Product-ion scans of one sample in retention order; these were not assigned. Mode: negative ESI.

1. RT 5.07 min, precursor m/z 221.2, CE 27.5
large (20-100%) at m/z 177.1.
medium (5-20%) at m/z 203.1.
small (0-5%) at m/z 123.0.

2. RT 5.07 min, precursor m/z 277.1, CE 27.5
large (20-100%) at m/z 233.3,205.1.

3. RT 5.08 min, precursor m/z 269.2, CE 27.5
large (20-100%) at m/z 251.2,156.9,225.2,141.0.
medium (5-20%) at m/z 252.2,127.1,155.1,139.0,226.2,223.2.
small (0-5%) at m/z 250.3,269.1,123.1,153.0,233.2,224.2.

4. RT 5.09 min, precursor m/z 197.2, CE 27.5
large (20-100%) at m/z 197.0,179.1.
medium (5-20%) at m/z 165.0.
small (0-5%) at m/z 153.1,181.0,180.1,154.1,182.0,169.1,83.1,139.2.

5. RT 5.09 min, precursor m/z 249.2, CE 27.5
large (20-100%) at m/z 205.1.
medium (5-20%) at m/z 206.2.

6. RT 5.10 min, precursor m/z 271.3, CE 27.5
large (20-100%) at m/z 253.2,225.2,226.2.
medium (5-20%) at m/z 254.2,252.3,143.0,144.1,269.2.
small (0-5%) at m/z 155.0,271.2,227.2,153.1,251.1,223.1,211.2.

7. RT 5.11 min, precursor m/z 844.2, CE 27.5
large (20-100%) at m/z 782.5,723.4,697.4,724.5.
medium (5-20%) at m/z 767.4,753.4.
small (0-5%) at m/z 792.5.

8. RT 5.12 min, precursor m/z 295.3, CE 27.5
large (20-100%) at m/z 277.2,185.0.
medium (5-20%) at m/z 183.2,207.1,278.3,235.2,251.2,188.9,209.1.
small (0-5%) at m/z 292.1,237.2,236.2,265.3,197.2,250.4,267.2,208.3,195.1.

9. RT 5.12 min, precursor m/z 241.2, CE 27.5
large (20-100%) at m/z 141.1.

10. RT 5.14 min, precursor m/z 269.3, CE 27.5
large (20-100%) at m/z 225.2,251.3.
medium (5-20%) at m/z 226.2,127.1,111.1,155.1,250.6.
small (0-5%) at m/z 252.1,157.2,171.0,139.2,269.3,197.2,223.3.

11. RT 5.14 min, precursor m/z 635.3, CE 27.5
large (20-100%) at m/z 407.2,481.2.
medium (5-20%) at m/z 408.3,543.2,463.2,307.1,245.1.
small (0-5%) at m/z 482.3,544.3.

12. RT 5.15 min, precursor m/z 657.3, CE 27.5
large (20-100%) at m/z 481.3,565.3,329.0,245.1,482.3.
medium (5-20%) at m/z 566.3,253.2,403.0.
small (0-5%) at m/z 381.1,421.0,299.3,330.1,254.3.

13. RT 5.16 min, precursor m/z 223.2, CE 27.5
large (20-100%) at m/z 205.0,223.0.
small (0-5%) at m/z 203.2,82.9,206.2.

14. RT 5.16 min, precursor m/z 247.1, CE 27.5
large (20-100%) at m/z 203.1.
medium (5-20%) at m/z 149.1.
small (0-5%) at m/z 229.1.

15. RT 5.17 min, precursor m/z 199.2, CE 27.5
large (20-100%) at m/z 199.1.
small (0-5%) at m/z 181.2.

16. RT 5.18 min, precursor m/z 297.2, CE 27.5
large (20-100%) at m/z 185.0,279.2.
medium (5-20%) at m/z 169.1,280.2.
small (0-5%) at m/z 197.1,186.2,251.2,183.2.

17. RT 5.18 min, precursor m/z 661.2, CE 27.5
large (20-100%) at m/z 433.3,507.3.
medium (5-20%) at m/z 434.3,569.2,489.3,307.0,245.0.
small (0-5%) at m/z 508.4,570.3.

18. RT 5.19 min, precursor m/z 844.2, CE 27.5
large (20-100%) at m/z 782.4,723.4,697.4.
medium (5-20%) at m/z 724.5,767.4,792.4.
small (0-5%) at m/z 753.3,780.3,768.5,793.6.

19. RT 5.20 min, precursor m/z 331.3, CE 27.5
large (20-100%) at m/z 313.3,314.3.
small (0-5%) at m/z 331.3.

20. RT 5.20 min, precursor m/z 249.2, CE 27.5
large (20-100%) at m/z 205.1.
medium (5-20%) at m/z 231.2,151.1.
small (0-5%) at m/z 204.0,229.1.

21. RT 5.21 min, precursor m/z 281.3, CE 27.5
large (20-100%) at m/z 281.3,263.3,264.2.
medium (5-20%) at m/z 237.0,248.7,251.2,262.1,247.1,252.8,245.1,219.3,178.9,224.3,260.1.
small (0-5%) at m/z 149.0,236.0,195.1,94.5.

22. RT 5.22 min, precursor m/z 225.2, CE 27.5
large (20-100%) at m/z 225.2.
medium (5-20%) at m/z 207.1.
small (0-5%) at m/z 208.4.

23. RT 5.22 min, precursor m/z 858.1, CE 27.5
large (20-100%) at m/z 553.2,391.2,255.2,571.4,554.5.
medium (5-20%) at m/z 303.3,601.4,297.0,392.3,782.5,439.2,796.4,602.5,572.4,256.2,304.2,723.4.
small (0-5%) at m/z 241.0.

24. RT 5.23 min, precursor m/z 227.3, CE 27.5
large (20-100%) at m/z 208.1,227.2.
medium (5-20%) at m/z 209.3.
small (0-5%) at m/z 183.1.

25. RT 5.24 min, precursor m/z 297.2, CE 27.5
large (20-100%) at m/z 253.2,182.9,184.0,297.1,155.1,139.0.
medium (5-20%) at m/z 254.4,233.3,279.2,185.1,198.0,251.3.
small (0-5%) at m/z 225.1,167.2,170.0,239.2,196.9,156.2.

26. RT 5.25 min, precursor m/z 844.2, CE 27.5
large (20-100%) at m/z 782.5,723.5,697.4,724.6.
medium (5-20%) at m/z 767.5,792.5.
small (0-5%) at m/z 753.4.

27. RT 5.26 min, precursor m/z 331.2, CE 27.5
large (20-100%) at m/z 313.3,314.3.
small (0-5%) at m/z 331.3.

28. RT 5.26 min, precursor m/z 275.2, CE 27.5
large (20-100%) at m/z 231.2.
medium (5-20%) at m/z 177.2,257.2.

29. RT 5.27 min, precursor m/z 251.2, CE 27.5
large (20-100%) at m/z 233.1.
medium (5-20%) at m/z 251.1,206.2,234.1.
small (0-5%) at m/z 231.3,205.4,215.2.

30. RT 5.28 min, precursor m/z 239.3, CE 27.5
large (20-100%) at m/z 239.2.
medium (5-20%) at m/z 221.2.
small (0-5%) at m/z 222.2,223.0,82.9.

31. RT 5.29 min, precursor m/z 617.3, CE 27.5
large (20-100%) at m/z 301.2,437.2,315.1,241.1,257.2,438.3.
medium (5-20%) at m/z 302.2,316.1,223.0,258.3,333.0.
small (0-5%) at m/z 203.2,242.1.

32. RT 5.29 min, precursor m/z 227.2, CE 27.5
large (20-100%) at m/z 227.1.
small (0-5%) at m/z 209.2.

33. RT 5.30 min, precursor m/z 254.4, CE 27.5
large (20-100%) at m/z 254.3,238.0,234.4.
medium (5-20%) at m/z 239.0.
small (0-5%) at m/z 235.4,211.1,197.2,233.4,209.2,223.2.

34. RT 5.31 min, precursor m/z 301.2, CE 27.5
large (20-100%) at m/z 257.2.
medium (5-20%) at m/z 203.1.
small (0-5%) at m/z 283.3.

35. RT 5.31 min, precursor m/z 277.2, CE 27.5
large (20-100%) at m/z 233.2,259.2.
medium (5-20%) at m/z 234.3,179.2.
small (0-5%) at m/z 257.2,260.3,261.3,275.1.

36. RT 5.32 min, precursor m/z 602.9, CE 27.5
large (20-100%) at m/z 301.2,277.2,257.2.
medium (5-20%) at m/z 278.3,302.3,258.3.
small (0-5%) at m/z 584.1,323.0,299.1,558.3,203.2,529.5.

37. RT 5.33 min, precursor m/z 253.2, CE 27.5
large (20-100%) at m/z 253.2.
medium (5-20%) at m/z 235.2.
small (0-5%) at m/z 97.0,217.1,236.4,83.0,223.4,193.2,81.0,238.2.

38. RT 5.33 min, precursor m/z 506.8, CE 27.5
large (20-100%) at m/z 279.2,281.3,476.5,351.2.
medium (5-20%) at m/z 489.3,475.4,488.3,361.4,365.3,506.5,487.0,245.3,477.4,366.3,153.0,182.5.
small (0-5%) at m/z 282.2,462.3.

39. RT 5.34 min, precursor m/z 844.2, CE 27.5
large (20-100%) at m/z 782.5,723.5,697.4,724.5.
medium (5-20%) at m/z 767.5,792.4.
small (0-5%) at m/z 793.5,768.7.

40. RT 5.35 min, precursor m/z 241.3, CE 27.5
large (20-100%) at m/z 241.1.
medium (5-20%) at m/z 223.2.

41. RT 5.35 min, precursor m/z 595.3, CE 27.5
large (20-100%) at m/z 279.3,415.1,315.1,241.0.
medium (5-20%) at m/z 280.3,416.3.
small (0-5%) at m/z 223.1,316.1,242.1.

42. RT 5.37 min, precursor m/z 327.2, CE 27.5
large (20-100%) at m/z 283.2.
medium (5-20%) at m/z 191.3.
small (0-5%) at m/z 229.3.

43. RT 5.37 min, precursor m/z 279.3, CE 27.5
large (20-100%) at m/z 261.3,262.4.
small (0-5%) at m/z 279.3,259.2,243.2.

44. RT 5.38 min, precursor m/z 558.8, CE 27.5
large (20-100%) at m/z 427.4.
medium (5-20%) at m/z 279.1,297.3.
small (0-5%) at m/z 428.5,501.8,558.7.

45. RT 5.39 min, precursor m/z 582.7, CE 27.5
large (20-100%) at m/z 279.2.
medium (5-20%) at m/z 280.3.

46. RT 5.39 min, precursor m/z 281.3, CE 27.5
large (20-100%) at m/z 262.1.
medium (5-20%) at m/z 263.1,260.2.

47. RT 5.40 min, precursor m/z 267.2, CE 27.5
large (20-100%) at m/z 267.2,249.2.
medium (5-20%) at m/z 250.3,82.9.
small (0-5%) at m/z 112.7,94.8.

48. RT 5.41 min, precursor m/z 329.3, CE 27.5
large (20-100%) at m/z 285.3.
medium (5-20%) at m/z 286.3,231.3.
small (0-5%) at m/z 311.3,251.3.

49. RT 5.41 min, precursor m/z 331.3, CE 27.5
large (20-100%) at m/z 286.3,313.2.
medium (5-20%) at m/z 314.4,285.5,287.4,232.2.
small (0-5%) at m/z 331.4.

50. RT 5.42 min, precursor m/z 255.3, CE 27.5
large (20-100%) at m/z 255.2.
medium (5-20%) at m/z 237.3.
small (0-5%) at m/z 238.2.

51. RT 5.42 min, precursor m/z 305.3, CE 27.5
large (20-100%) at m/z 261.3,287.1.
medium (5-20%) at m/z 262.2,288.2.
small (0-5%) at m/z 207.1,303.3,233.3,285.3,247.0.

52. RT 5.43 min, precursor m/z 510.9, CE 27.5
large (20-100%) at m/z 283.3,479.6,478.7,281.3,309.3,282.4,227.1,462.5,308.4,493.4,255.3,480.5,496.3,324.6,284.4.
medium (5-20%) at m/z 421.5,494.6,461.6.

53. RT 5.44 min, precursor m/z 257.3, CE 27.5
large (20-100%) at m/z 257.2,238.3.
medium (5-20%) at m/z 239.2,237.1.

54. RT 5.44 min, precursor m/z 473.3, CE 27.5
large (20-100%) at m/z 473.3,457.2,205.2,458.2.
medium (5-20%) at m/z 267.1,443.3,459.3,206.2,444.4.
small (0-5%) at m/z 416.3,401.3,268.2.

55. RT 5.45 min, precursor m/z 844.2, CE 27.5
large (20-100%) at m/z 782.5,723.4,697.4,724.5.
medium (5-20%) at m/z 767.5.
small (0-5%) at m/z 792.5,768.4.

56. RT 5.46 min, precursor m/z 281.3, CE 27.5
large (20-100%) at m/z 281.3,263.2.
medium (5-20%) at m/z 264.3.
small (0-5%) at m/z 261.3.

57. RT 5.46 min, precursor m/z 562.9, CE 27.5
large (20-100%) at m/z 297.4,325.5,429.3.
medium (5-20%) at m/z 518.3,519.5,477.7,431.5,312.5,427.3,531.5,533.6,430.2,501.9,310.6,563.2,324.9,432.7,516.9.

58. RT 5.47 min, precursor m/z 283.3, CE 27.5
large (20-100%) at m/z 264.2,265.4.
medium (5-20%) at m/z 283.1.

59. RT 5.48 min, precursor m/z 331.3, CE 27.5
large (20-100%) at m/z 313.3,314.3.
medium (5-20%) at m/z 287.3.
small (0-5%) at m/z 331.3.

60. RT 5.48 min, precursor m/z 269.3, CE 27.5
large (20-100%) at m/z 269.3,251.3.
medium (5-20%) at m/z 252.2.

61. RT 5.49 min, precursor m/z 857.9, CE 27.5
large (20-100%) at m/z 553.3,554.3,578.3,391.1,577.4.
medium (5-20%) at m/z 571.3,255.4,552.4,579.4,794.4,303.3,389.2,551.5,297.1,555.4,601.3,304.4,253.3.

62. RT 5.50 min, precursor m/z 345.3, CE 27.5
large (20-100%) at m/z 313.3.
medium (5-20%) at m/z 314.2.
small (0-5%) at m/z 327.3,331.3.

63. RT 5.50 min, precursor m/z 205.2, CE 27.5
large (20-100%) at m/z 205.1.
small (0-5%) at m/z 189.1,190.2.

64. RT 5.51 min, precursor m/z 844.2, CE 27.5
large (20-100%) at m/z 723.5,782.5,697.4,724.5.
medium (5-20%) at m/z 767.5.
small (0-5%) at m/z 792.4.

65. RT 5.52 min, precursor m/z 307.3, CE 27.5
large (20-100%) at m/z 289.2.
medium (5-20%) at m/z 290.3,271.3.
small (0-5%) at m/z 287.2,307.4.

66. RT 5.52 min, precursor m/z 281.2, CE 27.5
large (20-100%) at m/z 263.2,281.3,262.4.
medium (5-20%) at m/z 264.3,237.2,251.0.
small (0-5%) at m/z 111.3,219.4,260.0.

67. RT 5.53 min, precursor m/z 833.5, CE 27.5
large (20-100%) at m/z 553.3,391.2,255.3,741.6,699.7,577.3,700.6,279.2,551.4,571.3,742.6,241.1,552.6,554.4.
medium (5-20%) at m/z 389.2,297.1,415.3,701.6.

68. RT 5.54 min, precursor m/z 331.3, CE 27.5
large (20-100%) at m/z 313.3.
medium (5-20%) at m/z 314.3.
small (0-5%) at m/z 331.2.

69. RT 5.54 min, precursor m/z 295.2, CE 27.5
large (20-100%) at m/z 295.3,277.4,278.4.
medium (5-20%) at m/z 237.3,281.5,197.3,267.2,251.1,238.9,209.2,275.1,169.1,236.4,155.1,263.1,96.9,211.1,225.1.

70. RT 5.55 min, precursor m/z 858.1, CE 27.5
large (20-100%) at m/z 553.3,578.3,554.4,577.4,794.3,552.4,579.2.
medium (5-20%) at m/z 555.5,735.5,709.5,279.2,795.2,297.1,736.5,796.1,779.4.
small (0-5%) at m/z 813.2,841.5.

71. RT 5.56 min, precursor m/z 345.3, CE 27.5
large (20-100%) at m/z 313.3,314.2.
medium (5-20%) at m/z 331.3.
small (0-5%) at m/z 327.3.

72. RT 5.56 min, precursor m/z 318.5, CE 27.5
large (20-100%) at m/z 298.5,297.5.
medium (5-20%) at m/z 285.4,273.2,299.5,296.1,247.1.
small (0-5%) at m/z 318.6,304.1.

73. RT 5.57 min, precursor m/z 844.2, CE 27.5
large (20-100%) at m/z 723.5,782.5,697.5,724.5.
medium (5-20%) at m/z 767.4.
small (0-5%) at m/z 792.5,780.6,768.4.

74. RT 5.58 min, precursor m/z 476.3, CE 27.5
large (20-100%) at m/z 279.2.
medium (5-20%) at m/z 280.2.

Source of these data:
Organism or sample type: Rattus norvegicus
Acquired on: Thermo Q Exactive Orbitrap
Material: brain tissue
Method: negative mode, reversed phase C18-PFP
This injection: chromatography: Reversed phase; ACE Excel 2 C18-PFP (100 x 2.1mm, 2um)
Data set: Cocaine administration and withdrawal
